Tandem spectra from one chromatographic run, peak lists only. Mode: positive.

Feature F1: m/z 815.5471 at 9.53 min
#1 815.548	100
#2 563.371	3
#3 505.330	2
#4 447.286	2
#5 389.247	2
#6 269.132	2
#7 237.109	2
#8 209.075	2
#9 197.076	2
#10 195.097	2
#11 191.126	2
#12 186.122	3
#13 181.081	2
#14 177.110	2
#15 175.131	2
#16 157.121	2
#17 147.099	2
#18 137.056	2
#19 133.084	4
#20 123.040	2
#21 115.073	2
#22 89.059	2

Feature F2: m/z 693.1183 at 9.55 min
#1 693.117	100
#2 691.504	3
#3 691.442	3
#4 385.178	3
#5 381.184	3
#6 369.182	3
#7 329.154	6
#8 295.146	4
#9 271.113	4
#10 255.116	5
#11 237.109	5
#12 223.090	5
#13 211.092	3
#14 209.077	6
#15 197.076	8
#16 181.080	4
#17 179.064	3
#18 137.056	4
#19 123.078	3
#20 123.040	11
#21 109.100	3
#22 89.061	3

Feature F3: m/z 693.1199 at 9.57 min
#1 693.118	100
#2 389.239	4
#3 387.193	4
#4 329.153	9
#5 313.157	3
#6 271.112	3
#7 267.115	3
#8 255.117	4
#9 253.101	3
#10 251.123	3
#11 237.108	4
#12 211.093	4
#13 209.076	5
#14 197.074	7
#15 195.097	5
#16 183.060	3
#17 181.082	5
#18 179.102	3
#19 177.111	3
#20 137.055	7
#21 123.080	3
#22 123.039	10

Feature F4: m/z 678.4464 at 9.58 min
#1 678.441	100
#2 676.177	6
#3 675.921	4
#4 675.682	8
#5 675.518	5
#6 675.426	10
#7 329.157	5
#8 313.159	5
#9 255.118	7
#10 253.100	4
#11 237.106	5
#12 209.076	5
#13 197.076	7
#14 193.080	4
#15 181.082	6
#16 137.054	7
#17 133.084	4
#18 123.079	4
#19 123.039	17
#20 117.090	5
#21 115.075	5
#22 99.078	4

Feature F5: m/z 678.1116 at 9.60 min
#1 678.106	100
#2 675.931	5
#3 675.670	4
#4 675.512	4
#5 675.419	4
#6 447.286	4
#7 329.153	5
#8 271.113	4
#9 255.117	7
#10 251.123	4
#11 237.107	5
#12 223.090	4
#13 211.091	4
#14 209.075	5
#15 197.075	9
#16 195.095	6
#17 193.083	4
#18 183.061	4
#19 181.081	5
#20 137.055	9
#21 123.040	10
#22 117.090	4

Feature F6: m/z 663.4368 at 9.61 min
#1 663.431	100
#2 661.523	4
#3 661.455	4
#4 660.508	4
#5 495.258	6
#6 403.186	4
#7 389.247	4
#8 345.148	4
#9 329.154	8
#10 267.117	4
#11 255.116	5
#12 237.107	4
#13 211.091	4
#14 209.078	4
#15 197.076	7
#16 195.095	5
#17 181.082	7
#18 175.129	4
#19 137.056	8
#20 123.079	6
#21 123.040	13
#22 99.079	4

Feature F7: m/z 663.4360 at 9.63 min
#1 663.433	100
#2 661.513	3
#3 660.516	5
#4 563.368	3
#5 389.245	3
#6 357.147	3
#7 345.147	4
#8 343.168	4
#9 329.152	5
#10 295.149	3
#11 283.113	3
#12 255.119	4
#13 211.093	3
#14 209.078	5
#15 197.076	7
#16 195.097	5
#17 193.080	3
#18 181.081	5
#19 137.056	4
#20 133.085	3
#21 123.077	5
#22 123.040	12

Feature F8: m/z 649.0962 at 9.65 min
#1 649.091	100
#2 647.506	6
#3 647.450	4
#4 646.524	3
#5 587.486	4
#6 341.152	4
#7 329.152	10
#8 255.116	7
#9 237.106	4
#10 211.093	4
#11 197.076	7
#12 195.096	3
#13 193.079	4
#14 183.062	3
#15 181.080	6
#16 179.067	3
#17 175.130	3
#18 163.069	3
#19 153.049	4
#20 137.055	9
#21 123.040	12
#22 117.089	4

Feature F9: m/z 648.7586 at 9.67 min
#1 648.755	100
#2 646.529	4
#3 645.526	5
#4 645.497	5
#5 369.182	4
#6 343.166	5
#7 341.156	6
#8 329.151	14
#9 255.117	11
#10 237.105	6
#11 211.091	6
#12 209.076	7
#13 197.076	11
#14 195.096	5
#15 193.080	6
#16 183.061	5
#17 181.080	10
#18 179.065	5
#19 165.051	5
#20 137.055	10
#21 123.040	21
#22 117.088	5

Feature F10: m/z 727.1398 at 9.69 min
#1 727.139	100
#2 725.367	3
#3 385.175	5
#4 381.182	4
#5 369.188	4
#6 311.142	3
#7 255.116	7
#8 237.107	5
#9 223.092	4
#10 221.111	3
#11 211.089	4
#12 209.076	4
#13 197.074	7
#14 195.095	4
#15 193.082	3
#16 181.080	7
#17 177.110	4
#18 147.099	3
#19 137.056	5
#20 133.084	7
#21 123.040	7
#22 89.059	6

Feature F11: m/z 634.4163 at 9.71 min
#1 634.416	100
#2 631.899	4
#3 631.653	4
#4 631.517	7
#5 631.450	5
#6 631.399	4
#7 341.157	4
#8 329.152	14
#9 313.161	4
#10 311.142	5
#11 307.150	4
#12 295.147	4
#13 255.117	6
#14 237.106	5
#15 211.089	4
#16 209.074	5
#17 197.074	7
#18 195.096	6
#19 193.080	4
#20 181.080	8
#21 137.055	7
#22 123.040	10

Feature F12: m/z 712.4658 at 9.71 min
#1 712.463	100
#2 709.454	3
#3 403.189	3
#4 369.183	3
#5 335.177	3
#6 329.155	3
#7 295.147	3
#8 255.118	4
#9 237.106	3
#10 235.127	3
#11 209.076	4
#12 207.096	3
#13 197.074	7
#14 195.098	4
#15 193.080	4
#16 181.081	5
#17 179.068	3
#18 137.055	5
#19 133.084	3
#20 123.039	6
#21 117.088	4
#22 89.059	4

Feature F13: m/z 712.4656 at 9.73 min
#1 712.462	100
#2 505.324	3
#3 387.195	3
#4 369.182	3
#5 353.152	3
#6 329.153	4
#7 295.148	3
#8 267.116	4
#9 255.117	4
#10 253.098	3
#11 237.107	3
#12 223.091	3
#13 211.092	4
#14 209.074	4
#15 197.076	3
#16 195.097	3
#17 193.080	4
#18 181.080	4
#19 137.055	6
#20 133.084	4
#21 123.040	13
#22 103.073	3

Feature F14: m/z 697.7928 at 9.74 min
#1 697.787	100
#2 695.333	4
#3 395.195	4
#4 341.148	5
#5 329.152	5
#6 323.141	4
#7 267.116	3
#8 255.114	9
#9 253.100	5
#10 237.104	4
#11 211.090	6
#12 209.076	7
#13 197.076	6
#14 195.097	3
#15 193.078	3
#16 183.061	4
#17 181.080	5
#18 175.130	5
#19 137.056	9
#20 133.083	4
#21 123.040	11
#22 89.060	4

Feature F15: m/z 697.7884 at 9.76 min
#1 697.786	100
#2 695.341	2
#3 329.153	4
#4 325.155	3
#5 311.140	2
#6 295.150	3
#7 271.110	3
#8 255.118	3
#9 253.099	3
#10 251.119	3
#11 237.107	4
#12 223.091	2
#13 211.092	3
#14 209.075	5
#15 197.074	6
#16 195.097	3
#17 183.058	3
#18 181.081	4
#19 137.055	4
#20 133.084	3
#21 123.040	6
#22 117.089	2

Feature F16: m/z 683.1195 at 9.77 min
#1 683.113	100
#2 681.318	4
#3 679.680	3
#4 679.430	4
#5 329.150	4
#6 311.142	4
#7 295.149	4
#8 271.109	3
#9 255.116	6
#10 253.098	4
#11 251.122	5
#12 237.104	6
#13 209.075	3
#14 197.077	6
#15 195.095	6
#16 193.081	5
#17 183.059	4
#18 181.080	7
#19 179.063	3
#20 137.056	7
#21 133.085	4
#22 123.039	9

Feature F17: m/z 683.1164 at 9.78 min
#1 683.113	100
#2 369.178	3
#3 329.151	5
#4 295.150	2
#5 271.111	3
#6 267.118	2
#7 255.116	5
#8 251.124	2
#9 237.106	4
#10 235.127	3
#11 221.111	2
#12 211.091	4
#13 209.075	5
#14 197.076	6
#15 195.097	2
#16 193.081	3
#17 183.059	3
#18 181.080	6
#19 179.064	2
#20 137.054	4
#21 123.040	10
#22 117.089	2

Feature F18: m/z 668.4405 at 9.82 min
#1 668.437	100
#2 666.439	3
#3 666.189	3
#4 621.408	3
#5 329.151	5
#6 323.141	4
#7 295.151	3
#8 255.116	4
#9 253.102	3
#10 237.105	3
#11 223.091	4
#12 221.111	4
#13 209.075	5
#14 197.077	4
#15 195.097	5
#16 193.080	4
#17 181.082	4
#18 179.101	3
#19 157.120	3
#20 137.057	5
#21 123.078	3
#22 123.039	10

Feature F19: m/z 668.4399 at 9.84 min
#1 668.437	100
#2 666.436	3
#3 505.330	3
#4 447.286	3
#5 329.153	5
#6 323.142	2
#7 311.140	3
#8 255.117	6
#9 253.135	2
#10 251.118	2
#11 237.105	3
#12 223.090	3
#13 221.110	4
#14 209.074	5
#15 197.075	3
#16 193.080	3
#17 181.081	4
#18 179.065	2
#19 175.130	2
#20 137.055	5
#21 123.040	9
#22 115.073	3

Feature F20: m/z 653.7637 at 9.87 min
#1 653.761	100
#2 447.282	3
#3 389.245	4
#4 351.172	3
#5 329.153	4
#6 313.155	3
#7 295.147	3
#8 255.115	3
#9 251.122	3
#10 237.105	6
#11 223.088	3
#12 211.089	3
#13 209.076	6
#14 197.075	4
#15 195.096	5
#16 193.080	4
#17 181.081	6
#18 179.100	4
#19 137.055	4
#20 123.040	8
#21 117.090	4
#22 115.073	3

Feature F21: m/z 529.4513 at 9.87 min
#1 529.451	100
#2 527.434	13
#3 527.391	4
#4 329.153	2
#5 271.111	3
#6 267.118	4
#7 255.117	5
#8 253.102	3
#9 251.120	3
#10 237.107	4
#11 235.127	2
#12 225.072	2
#13 223.089	2
#14 211.091	5
#15 209.074	4
#16 197.074	4
#17 193.080	4
#18 183.059	3
#19 181.080	6
#20 179.101	3
#21 137.055	5
#22 123.039	11

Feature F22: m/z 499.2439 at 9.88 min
#1 499.249	19
#2 497.256	18
#3 295.144	23
#4 255.115	33
#5 253.137	19
#6 253.103	31
#7 239.085	20
#8 237.107	21
#9 235.126	22
#10 223.092	31
#11 221.109	18
#12 209.075	24
#13 197.075	33
#14 195.096	51
#15 193.080	43
#16 181.080	66
#17 179.103	21
#18 179.064	26
#19 139.071	19
#20 137.055	27
#21 123.080	24
#22 123.040	100

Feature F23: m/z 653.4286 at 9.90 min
#1 653.427	100
#2 651.357	5
#3 651.316	4
#4 351.174	5
#5 337.157	4
#6 329.153	8
#7 323.141	4
#8 295.145	5
#9 271.110	4
#10 255.117	5
#11 239.085	4
#12 237.106	4
#13 235.126	4
#14 223.092	5
#15 211.093	4
#16 209.074	6
#17 197.075	8
#18 195.094	5
#19 193.078	5
#20 181.081	7
#21 137.055	8
#22 123.040	13

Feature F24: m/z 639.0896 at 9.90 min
#1 639.086	100
#2 637.292	5
#3 447.282	3
#4 341.151	4
#5 329.152	5
#6 325.159	3
#7 311.140	4
#8 309.164	3
#9 307.147	3
#10 295.147	4
#11 283.110	5
#12 255.115	3
#13 253.100	4
#14 237.106	4
#15 209.075	6
#16 197.075	7
#17 195.096	4
#18 193.080	4
#19 181.081	5
#20 179.066	3
#21 137.055	7
#22 123.039	13

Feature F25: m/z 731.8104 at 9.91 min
#1 731.809	100
#2 729.572	3
#3 729.525	2
#4 425.203	2
#5 403.187	2
#6 387.185	2
#7 369.186	2
#8 329.152	4
#9 267.117	2
#10 255.114	4
#11 253.135	2
#12 237.106	3
#13 209.075	2
#14 197.074	4
#15 193.081	2
#16 181.079	3
#17 177.111	3
#18 137.054	4
#19 133.084	4
#20 123.039	5
#21 117.089	3
#22 89.060	3

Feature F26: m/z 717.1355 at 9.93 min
#1 717.132	100
#2 715.544	4
#3 713.584	2
#4 703.400	3
#5 702.394	5
#6 670.403	6
#7 669.393	5
#8 341.148	3
#9 329.151	6
#10 255.119	4
#11 237.105	3
#12 221.112	2
#13 211.089	3
#14 209.076	4
#15 197.074	4
#16 193.081	3
#17 181.080	3
#18 177.085	2
#19 137.055	4
#20 133.083	3
#21 123.040	6
#22 117.090	3

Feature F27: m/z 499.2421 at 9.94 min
#1 499.239	21
#2 369.184	18
#3 295.146	25
#4 293.134	18
#5 255.116	27
#6 253.132	21
#7 251.120	23
#8 237.103	39
#9 235.126	22
#10 223.089	23
#11 221.110	18
#12 209.074	33
#13 197.077	31
#14 195.097	26
#15 193.081	31
#16 183.061	22
#17 181.080	57
#18 179.061	20
#19 177.084	21
#20 137.055	28
#21 123.079	24
#22 123.039	100

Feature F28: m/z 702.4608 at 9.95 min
#1 702.457	100
#2 699.539	5
#3 387.187	3
#4 385.177	3
#5 383.193	2
#6 329.152	4
#7 323.141	3
#8 255.117	5
#9 253.102	3
#10 237.104	4
#11 211.090	3
#12 209.076	4
#13 197.074	5
#14 195.096	3
#15 183.059	3
#16 181.080	5
#17 179.064	2
#18 153.050	2
#19 137.054	5
#20 133.083	3
#21 123.039	8
#22 117.090	3

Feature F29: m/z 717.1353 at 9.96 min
#1 717.133	100
#2 715.575	4
#3 715.525	3
#4 702.388	3
#5 669.403	2
#6 387.190	2
#7 385.177	3
#8 345.146	2
#9 329.152	3
#10 255.115	3
#11 253.097	3
#12 251.122	2
#13 237.103	2
#14 211.091	3
#15 209.075	5
#16 197.075	4
#17 195.096	2
#18 193.080	3
#19 181.081	3
#20 137.054	2
#21 133.083	3
#22 123.039	5

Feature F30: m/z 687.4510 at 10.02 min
#1 687.449	100
#2 685.559	8
#3 685.421	4
#4 387.195	3
#5 385.178	4
#6 383.195	2
#7 381.178	3
#8 329.153	10
#9 313.158	3
#10 311.141	5
#11 255.114	5
#12 253.102	4
#13 237.103	4
#14 223.092	3
#15 211.091	4
#16 209.076	4
#17 197.076	5
#18 195.095	5
#19 181.079	5
#20 137.054	7
#21 123.040	7
#22 117.089	4

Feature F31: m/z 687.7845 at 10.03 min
#1 687.783	100
#2 685.564	6
#3 685.429	3
#4 685.324	2
#5 389.244	2
#6 369.182	2
#7 341.151	3
#8 329.152	6
#9 311.139	2
#10 295.149	2
#11 255.117	5
#12 251.121	2
#13 237.106	3
#14 223.089	2
#15 209.075	4
#16 197.075	5
#17 195.097	4
#18 193.080	2
#19 181.080	3
#20 179.065	2
#21 137.054	4
#22 123.039	9

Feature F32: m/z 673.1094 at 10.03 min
#1 673.108	100
#2 671.548	6
#3 671.422	3
#4 671.357	2
#5 389.243	2
#6 387.195	2
#7 369.183	3
#8 329.150	5
#9 313.158	3
#10 311.143	2
#11 295.144	2
#12 281.128	2
#13 255.116	3
#14 237.104	4
#15 209.072	3
#16 197.075	4
#17 193.081	2
#18 181.080	4
#19 175.130	2
#20 137.055	3
#21 123.039	6
#22 117.088	2

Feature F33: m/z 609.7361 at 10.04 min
#1 609.734	100
#2 607.286	4
#3 329.149	4
#4 323.141	4
#5 307.146	3
#6 295.145	4
#7 293.129	3
#8 283.113	3
#9 255.118	4
#10 251.121	4
#11 237.102	6
#12 235.127	3
#13 223.090	5
#14 209.074	5
#15 197.075	4
#16 195.097	4
#17 193.081	5
#18 181.080	4
#19 179.065	4
#20 163.070	3
#21 137.055	5
#22 123.040	9

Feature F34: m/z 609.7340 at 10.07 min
#1 609.734	100
#2 467.296	3
#3 447.282	4
#4 341.151	4
#5 329.153	5
#6 293.131	4
#7 279.116	3
#8 255.117	9
#9 253.099	4
#10 251.120	5
#11 237.105	5
#12 223.091	4
#13 221.111	4
#14 197.074	8
#15 195.094	5
#16 193.079	4
#17 183.058	4
#18 181.079	8
#19 153.048	4
#20 137.054	8
#21 123.078	4
#22 123.040	18

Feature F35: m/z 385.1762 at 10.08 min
#1 383.160	9
#2 255.116	100
#3 253.102	9
#4 251.119	11
#5 237.107	17
#6 223.087	10
#7 209.075	8
#8 197.075	22
#9 195.094	18
#10 193.078	8
#11 183.060	42
#12 181.079	27
#13 179.101	11
#14 179.065	21
#15 163.070	9
#16 139.071	10
#17 138.062	10
#18 137.053	15
#19 135.076	11
#20 123.038	62
#21 121.060	20
#22 113.058	8

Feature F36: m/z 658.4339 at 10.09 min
#1 658.432	100
#2 656.545	2
#3 655.554	4
#4 655.519	3
#5 369.181	3
#6 353.189	2
#7 353.155	3
#8 341.153	4
#9 329.151	7
#10 313.160	3
#11 295.144	3
#12 255.116	3
#13 237.104	5
#14 223.089	3
#15 211.090	3
#16 209.074	6
#17 197.076	3
#18 195.095	3
#19 183.061	3
#20 181.082	6
#21 137.054	5
#22 123.039	10

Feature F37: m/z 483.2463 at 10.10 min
#1 483.243	30
#2 481.258	29
#3 481.231	32
#4 351.168	20
#5 295.144	27
#6 293.132	26
#7 267.118	21
#8 255.116	27
#9 251.120	27
#10 237.104	44
#11 235.128	23
#12 223.089	24
#13 221.111	20
#14 209.075	33
#15 197.074	27
#16 195.095	28
#17 193.078	30
#18 181.081	64
#19 179.100	27
#20 179.065	24
#21 137.054	24
#22 123.039	100

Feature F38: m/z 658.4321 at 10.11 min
#1 658.431	100
#2 656.557	4
#3 655.548	7
#4 353.154	3
#5 341.151	6
#6 329.149	7
#7 325.156	3
#8 295.148	4
#9 283.112	4
#10 255.114	4
#11 237.104	4
#12 223.090	3
#13 211.089	4
#14 209.075	5
#15 197.075	7
#16 195.097	6
#17 193.080	5
#18 181.080	7
#19 179.063	3
#20 137.055	8
#21 123.077	4
#22 123.039	7

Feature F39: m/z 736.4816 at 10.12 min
#1 736.479	100
#2 733.518	1
#3 563.367	2
#4 447.286	2
#5 403.187	2
#6 341.152	2
#7 329.152	2
#8 267.116	2
#9 255.117	3
#10 237.105	1
#11 211.090	2
#12 209.074	2
#13 197.076	5
#14 195.096	2
#15 193.080	1
#16 183.062	2
#17 181.078	2
#18 177.110	2
#19 147.099	2
#20 137.055	2
#21 133.084	2
#22 123.039	4

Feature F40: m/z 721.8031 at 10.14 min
#1 721.802	100
#2 719.702	2
#3 719.459	3
#4 719.201	1
#5 447.281	2
#6 417.244	1
#7 415.187	2
#8 403.183	2
#9 329.151	3
#10 267.114	2
#11 255.114	3
#12 223.089	2
#13 211.089	2
#14 209.073	2
#15 197.074	2
#16 195.094	2
#17 193.079	2
#18 181.080	3
#19 137.053	1
#20 133.083	2
#21 123.039	4
#22 117.088	2

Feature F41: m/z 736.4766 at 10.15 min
#1 736.477	100
#2 505.324	2
#3 447.288	2
#4 403.188	2
#5 387.192	2
#6 329.154	3
#7 271.110	2
#8 255.116	4
#9 251.119	3
#10 237.104	3
#11 223.089	3
#12 211.090	3
#13 209.074	3
#14 197.075	4
#15 195.093	3
#16 179.100	2
#17 177.107	2
#18 137.054	3
#19 133.082	3
#20 123.040	5
#21 117.089	2
#22 89.057	3

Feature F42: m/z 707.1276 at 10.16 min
#1 707.126	100
#2 705.362	2
#3 345.143	2
#4 341.145	2
#5 329.149	3
#6 313.156	2
#7 283.107	2
#8 255.114	3
#9 237.104	3
#10 235.125	3
#11 211.090	2
#12 209.073	2
#13 197.075	3
#14 195.094	3
#15 193.079	2
#16 181.080	3
#17 179.063	2
#18 153.048	2
#19 137.054	2
#20 123.039	4
#21 117.088	3
#22 115.073	2

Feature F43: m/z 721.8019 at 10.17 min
#1 721.801	100
#2 719.457	2
#3 447.282	2
#4 432.258	2
#5 415.187	2
#6 403.183	2
#7 351.209	2
#8 345.143	2
#9 329.152	2
#10 271.107	2
#11 255.113	2
#12 251.117	2
#13 237.105	2
#14 221.110	2
#15 197.074	3
#16 195.095	3
#17 193.079	2
#18 177.108	2
#19 137.054	3
#20 133.083	3
#21 123.038	5
#22 89.058	2

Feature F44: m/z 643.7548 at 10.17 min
#1 643.753	100
#2 641.499	4
#3 341.148	4
#4 339.136	3
#5 337.155	4
#6 329.151	7
#7 323.141	4
#8 311.137	4
#9 271.107	4
#10 269.131	3
#11 255.115	7
#12 253.099	4
#13 237.103	4
#14 223.090	3
#15 211.088	4
#16 209.075	7
#17 197.073	7
#18 195.094	7
#19 193.079	7
#20 181.080	7
#21 137.054	8
#22 123.038	10

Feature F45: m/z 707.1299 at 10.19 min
#1 707.129	100
#2 705.354	2
#3 563.363	1
#4 468.290	2
#5 447.285	2
#6 403.187	2
#7 399.189	2
#8 387.195	2
#9 385.173	1
#10 329.150	4
#11 255.115	3
#12 251.120	1
#13 237.105	2
#14 211.089	2
#15 209.074	2
#16 197.076	3
#17 195.094	2
#18 193.080	2
#19 181.079	3
#20 137.054	1
#21 133.083	1
#22 123.039	6

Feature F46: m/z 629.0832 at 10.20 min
#1 629.082	100
#2 627.521	8
#3 621.409	2
#4 571.492	3
#5 563.370	2
#6 341.146	2
#7 329.151	7
#8 325.155	3
#9 311.141	3
#10 295.144	2
#11 267.115	2
#12 255.118	4
#13 253.101	3
#14 237.104	4
#15 209.075	2
#16 197.075	4
#17 195.094	4
#18 193.078	3
#19 183.059	3
#20 181.079	5
#21 137.055	4
#22 123.039	9

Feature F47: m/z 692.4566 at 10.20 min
#1 692.454	100
#2 689.351	2
#3 505.323	2
#4 447.283	2
#5 403.185	2
#6 389.243	2
#7 387.188	3
#8 385.174	3
#9 329.150	5
#10 295.146	2
#11 255.115	3
#12 253.139	2
#13 211.088	3
#14 209.074	3
#15 197.074	3
#16 195.096	3
#17 181.078	3
#18 179.066	2
#19 175.131	2
#20 137.054	4
#21 123.040	5
#22 117.090	3

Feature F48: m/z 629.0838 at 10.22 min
#1 629.082	100
#2 627.522	6
#3 621.403	2
#4 447.285	2
#5 389.244	2
#6 329.154	6
#7 325.155	2
#8 323.142	2
#9 313.156	2
#10 311.142	2
#11 255.115	4
#12 253.098	2
#13 237.108	3
#14 221.111	2
#15 209.075	3
#16 197.074	3
#17 195.096	3
#18 193.080	3
#19 181.081	4
#20 179.066	2
#21 137.055	3
#22 123.039	8

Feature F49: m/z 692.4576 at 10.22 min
#1 692.455	100
#2 504.317	2
#3 447.287	2
#4 446.278	2
#5 387.194	2
#6 385.174	2
#7 345.148	2
#8 329.150	3
#9 295.147	2
#10 271.108	2
#11 255.117	3
#12 237.105	2
#13 233.170	2
#14 209.075	2
#15 197.074	3
#16 195.096	2
#17 193.079	2
#18 181.080	3
#19 137.054	2
#20 123.040	5
#21 117.088	2
#22 109.100	2

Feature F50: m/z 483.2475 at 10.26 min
#1 483.249	26
#2 481.266	27
#3 481.233	25
#4 351.169	25
#5 277.139	29
#6 255.116	19
#7 251.122	26
#8 237.107	23
#9 235.128	31
#10 223.091	20
#11 209.074	42
#12 197.076	26
#13 195.096	25
#14 193.080	43
#15 183.059	23
#16 181.080	54
#17 179.101	26
#18 179.061	18
#19 165.087	20
#20 137.055	31
#21 123.040	100
#22 121.060	32

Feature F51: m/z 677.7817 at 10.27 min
#1 677.780	100
#2 675.680	2
#3 675.502	2
#4 675.434	4
#5 675.175	3
#6 403.190	2
#7 381.181	2
#8 329.151	4
#9 313.158	2
#10 271.111	2
#11 267.116	2
#12 255.115	3
#13 251.120	2
#14 237.107	2
#15 211.089	2
#16 209.075	3
#17 197.075	5
#18 183.060	2
#19 181.080	4
#20 137.054	4
#21 123.039	5
#22 117.088	2

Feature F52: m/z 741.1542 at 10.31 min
#1 741.152	100
#2 739.471	2
#3 739.357	2
#4 399.193	3
#5 387.193	2
#6 385.175	2
#7 381.182	2
#8 329.154	2
#9 255.115	3
#10 251.121	2
#11 237.106	2
#12 209.075	3
#13 207.095	2
#14 197.076	3
#15 195.095	3
#16 193.081	2
#17 181.082	2
#18 177.109	3
#19 137.055	4
#20 133.085	2
#21 123.039	6
#22 89.059	2

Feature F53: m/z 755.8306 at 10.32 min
#1 755.828	100
#2 753.449	1
#3 409.263	1
#4 389.237	1
#5 369.186	2
#6 329.151	2
#7 271.111	1
#8 255.115	2
#9 253.101	1
#10 237.107	2
#11 211.091	2
#12 209.075	3
#13 197.076	2
#14 195.097	2
#15 193.081	2
#16 181.080	2
#17 177.084	2
#18 137.056	2
#19 133.083	2
#20 123.039	5
#21 117.090	2
#22 89.059	2

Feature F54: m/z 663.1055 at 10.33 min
#1 663.105	100
#2 661.520	2
#3 505.319	2
#4 447.290	2
#5 403.187	2
#6 329.149	7
#7 325.154	3
#8 283.111	3
#9 255.114	3
#10 237.107	3
#11 211.091	3
#12 209.075	3
#13 197.075	6
#14 195.096	2
#15 193.079	4
#16 183.058	2
#17 181.080	4
#18 179.065	2
#19 137.055	3
#20 123.079	2
#21 123.039	6
#22 117.089	3

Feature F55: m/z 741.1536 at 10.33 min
#1 741.152	100
#2 739.363	2
#3 505.322	1
#4 447.286	1
#5 389.246	2
#6 381.181	2
#7 369.184	2
#8 367.170	2
#9 329.151	2
#10 323.142	1
#11 255.117	2
#12 237.105	2
#13 223.089	1
#14 213.107	1
#15 209.075	2
#16 197.073	3
#17 193.079	2
#18 181.079	3
#19 179.065	2
#20 137.055	4
#21 133.083	2
#22 123.040	4

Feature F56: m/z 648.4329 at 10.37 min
#1 648.429	100
#2 645.532	3
#3 621.406	2
#4 447.284	3
#5 389.248	2
#6 345.147	2
#7 343.166	2
#8 341.152	2
#9 329.153	8
#10 295.145	2
#11 267.115	2
#12 255.116	2
#13 237.107	2
#14 211.090	3
#15 209.075	3
#16 197.074	3
#17 195.095	3
#18 193.080	2
#19 183.059	2
#20 181.080	2
#21 137.054	3
#22 123.039	5

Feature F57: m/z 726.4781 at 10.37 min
#1 726.478	100
#2 685.424	2
#3 505.322	2
#4 447.289	2
#5 425.210	2
#6 403.189	2
#7 365.191	2
#8 329.151	2
#9 283.111	2
#10 255.118	2
#11 251.122	2
#12 237.106	2
#13 235.127	2
#14 211.090	2
#15 209.077	2
#16 197.074	3
#17 195.096	3
#18 193.082	2
#19 181.081	3
#20 175.130	2
#21 137.055	2
#22 123.040	4

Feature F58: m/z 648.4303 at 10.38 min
#1 648.429	100
#2 645.535	2
#3 621.404	2
#4 563.371	2
#5 505.327	2
#6 467.301	2
#7 447.284	3
#8 438.282	2
#9 409.262	2
#10 389.245	2
#11 341.151	2
#12 329.152	5
#13 311.143	2
#14 255.116	2
#15 237.106	3
#16 211.089	2
#17 197.074	4
#18 193.080	2
#19 181.080	3
#20 137.054	3
#21 123.038	4
#22 117.089	2

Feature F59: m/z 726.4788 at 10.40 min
#1 726.478	100
#2 685.422	2
#3 447.291	1
#4 439.268	1
#5 409.256	2
#6 387.193	1
#7 381.183	2
#8 369.181	2
#9 355.171	1
#10 329.151	2
#11 267.117	1
#12 253.097	2
#13 251.119	2
#14 237.105	2
#15 209.075	2
#16 197.076	2
#17 193.080	2
#18 181.081	3
#19 179.063	1
#20 137.056	2
#21 123.040	3
#22 117.089	1

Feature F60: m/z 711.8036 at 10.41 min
#1 711.803	100
#2 403.186	2
#3 369.182	1
#4 353.190	1
#5 341.150	1
#6 329.152	4
#7 313.159	1
#8 255.116	2
#9 253.098	2
#10 237.104	2
#11 235.129	1
#12 223.090	2
#13 221.112	1
#14 211.091	2
#15 209.075	3
#16 197.073	2
#17 195.096	2
#18 193.081	2
#19 181.080	3
#20 137.054	3
#21 133.082	2
#22 123.039	3

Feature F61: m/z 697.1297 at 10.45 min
#1 697.127	100
#2 695.335	2
#3 409.255	1
#4 381.179	2
#5 369.183	2
#6 341.153	2
#7 295.150	2
#8 267.114	2
#9 255.115	4
#10 253.101	2
#11 237.103	2
#12 223.090	2
#13 221.110	1
#14 211.089	2
#15 209.073	2
#16 197.075	2
#17 193.079	2
#18 181.081	3
#19 179.104	2
#20 137.056	3
#21 123.079	1
#22 123.039	5

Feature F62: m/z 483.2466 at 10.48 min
#1 483.251	35
#2 481.239	32
#3 295.146	27
#4 277.136	36
#5 267.115	36
#6 255.115	30
#7 251.121	24
#8 237.104	65
#9 235.126	22
#10 223.088	32
#11 221.111	25
#12 209.075	54
#13 197.074	38
#14 195.095	39
#15 193.081	54
#16 181.079	38
#17 179.101	28
#18 179.064	35
#19 177.085	26
#20 163.070	30
#21 137.055	32
#22 123.040	100

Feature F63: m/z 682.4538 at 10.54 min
#1 682.452	100
#2 680.702	4
#3 680.455	3
#4 679.448	2
#5 679.334	2
#6 369.184	2
#7 367.165	2
#8 341.154	2
#9 329.153	3
#10 313.156	2
#11 295.145	2
#12 267.115	2
#13 255.116	4
#14 237.105	2
#15 211.092	3
#16 209.075	4
#17 197.075	4
#18 195.095	3
#19 193.081	3
#20 181.081	3
#21 137.054	4
#22 123.039	8

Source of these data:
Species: Mus musculus
MS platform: maXis
Preparation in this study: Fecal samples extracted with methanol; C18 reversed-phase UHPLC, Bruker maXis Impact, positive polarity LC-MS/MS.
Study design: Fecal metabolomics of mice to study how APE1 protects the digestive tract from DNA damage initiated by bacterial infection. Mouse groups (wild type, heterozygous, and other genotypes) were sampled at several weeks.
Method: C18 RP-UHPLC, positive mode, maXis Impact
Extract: methanol
Material: feces
Study: SEED Mouse Fecal
